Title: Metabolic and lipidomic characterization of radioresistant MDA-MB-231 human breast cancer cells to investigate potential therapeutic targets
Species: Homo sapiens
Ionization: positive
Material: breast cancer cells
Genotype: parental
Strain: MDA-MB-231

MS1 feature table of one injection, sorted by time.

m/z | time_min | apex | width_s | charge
1168.3 | 1.41 | 2.4e4 | 4 | -
596.4 | 1.41 | 2.1e4 | 12 | -
628.8 | 1.41 | 1.7e4 | 6 | -
830.7 | 1.41 | 1.7e4 | 1 | -
945.1 | 1.41 | 1.7e4 | 5 | -
1042.2 | 1.41 | 2.0e4 | 5 | -
1043.2 | 1.41 | 2.4e4 | 2 | -
1034.9 | 1.41 | 2.4e4 | 6 | -
809.5 | 1.41 | 1.8e4 | 12 | -
733.5 | 1.41 | 3.4e4 | 5 | -
778.3 | 1.41 | 1.7e4 | 1 | -
832.0 | 1.41 | 2.5e4 | 3 | -
641.0 | 1.41 | 2.0e4 | 6 | -
576.8 | 1.42 | 2.5e4 | 16 | -
685.5 | 1.42 | 1.9e4 | 2 | -
705.5 | 1.42 | 1.7e4 | 6 | -
607.1 | 1.42 | 2.0e4 | 7 | -
822.4 | 1.42 | 1.9e4 | 5 | -
744.5 | 1.42 | 1.8e4 | 7 | -
797.6 | 1.42 | 1.7e4 | 6 | -
783.6 | 1.42 | 2.1e4 | 4 | -
808.9 | 1.42 | 2.0e4 | 1 | -
778.4 | 1.42 | 1.8e4 | 1 | -
606.7 | 1.42 | 1.7e4 | 2 | -
816.3 | 1.42 | 2.8e4 | 7 | -
585.2 | 1.42 | 2.5e4 | 9 | -
596.6 | 1.42 | 2.1e4 | 11 | -
686.2 | 1.42 | 1.9e4 | 1 | -
809.5 | 1.42 | 1.8e4 | 10 | -
719.7 | 1.42 | 1.8e4 | 1 | -
1041.5 | 1.42 | 1.7e4 | 2 | -
1169.4 | 1.43 | 2.8e4 | 2 | -
895.3 | 1.43 | 2.3e4 | 3 | -
703.5 | 1.43 | 2.2e4 | 7 | -
718.7 | 1.43 | 2.0e4 | 3 | -
838.8 | 1.43 | 1.9e4 | 1 | -
809.9 | 1.43 | 1.9e4 | 2 | -
835.4 | 1.43 | 1.8e4 | 2 | -
617.0 | 1.43 | 1.7e4 | 4 | -
1042.9 | 1.43 | 1.6e4 | 10 | -
532.0 | 1.43 | 2.3e4 | 4 | 1
580.0 | 1.43 | 2.3e4 | 2 | -
775.2 | 1.43 | 2.3e4 | 7 | -
563.9 | 1.43 | 2.0e4 | 8 | -
591.3 | 1.43 | 1.9e4 | 5 | -
805.5 | 1.43 | 1.9e4 | 2 | -
578.9 | 1.43 | 3.2e4 | 2 | -
594.0 | 1.43 | 3.2e4 | 9 | -
825.0 | 1.43 | 2.1e4 | 4 | -
627.9 | 1.43 | 1.9e4 | 15 | -
687.4 | 1.43 | 1.7e4 | 10 | -
759.0 | 1.43 | 3.2e4 | 6 | -
759.3 | 1.43 | 2.2e4 | 2 | -
640.6 | 1.43 | 2.1e4 | 7 | -
671.3 | 1.43 | 1.8e4 | 4 | -
789.4 | 1.43 | 3.4e4 | 4 | -
592.1 | 1.43 | 2.4e4 | 2 | -
791.9 | 1.43 | 2.0e4 | 5 | -
575.7 | 1.43 | 1.9e4 | 4 | -
762.9 | 1.44 | 2.8e4 | 1 | -
782.7 | 1.44 | 2.6e4 | 5 | -
896.8 | 1.44 | 2.0e4 | 7 | -
811.5 | 1.44 | 2.0e4 | 9 | -
1008.8 | 1.44 | 2.3e4 | 2 | -
774.5 | 1.44 | 2.1e4 | 3 | -
824.6 | 1.44 | 2.0e4 | 13 | -
624.6 | 1.44 | 2.0e4 | 3 | -
1168.5 | 1.44 | 1.9e4 | 3 | -
579.7 | 1.44 | 1.6e4 | 1 | -
772.8 | 1.44 | 2.9e4 | 2 | -
823.9 | 1.44 | 1.7e4 | 3 | -
808.5 | 1.44 | 2.9e4 | 5 | -
595.8 | 1.44 | 2.8e4 | 9 | -
758.1 | 1.44 | 2.3e4 | 1 | -
790.6 | 1.44 | 2.2e4 | 4 | -
833.0 | 1.44 | 2.0e4 | 1 | -
590.9 | 1.44 | 2.0e4 | 6 | -
616.2 | 1.44 | 1.8e4 | 2 | -
778.2 | 1.44 | 1.7e4 | 1 | -
826.3 | 1.44 | 1.7e4 | 7 | -
627.4 | 1.44 | 2.2e4 | 6 | 1
840.8 | 1.44 | 1.8e4 | 1 | -
756.5 | 1.44 | 1.7e4 | 8 | -
608.7 | 1.45 | 3.3e4 | 7 | -
704.4 | 1.45 | 2.1e4 | 3 | -
706.5 | 1.45 | 2.0e4 | 4 | -
812.6 | 1.45 | 1.8e4 | 8 | -
796.5 | 1.45 | 1.8e4 | 3 | -
769.5 | 1.45 | 1.8e4 | 1 | -
565.5 | 1.45 | 1.7e4 | 2 | -
612.1 | 1.45 | 3.0e4 | 4 | -
564.1 | 1.45 | 2.8e4 | 12 | -
630.2 | 1.45 | 2.0e4 | 2 | -
1072.3 | 1.45 | 1.7e4 | 6 | -
704.1 | 1.45 | 1.7e4 | 4 | -
734.5 | 1.45 | 3.3e4 | 5 | -
815.7 | 1.45 | 2.1e4 | 10 | -
794.6 | 1.45 | 1.9e4 | 1 | -
631.1 | 1.45 | 1.8e4 | 3 | -
810.4 | 1.45 | 2.3e4 | 6 | -
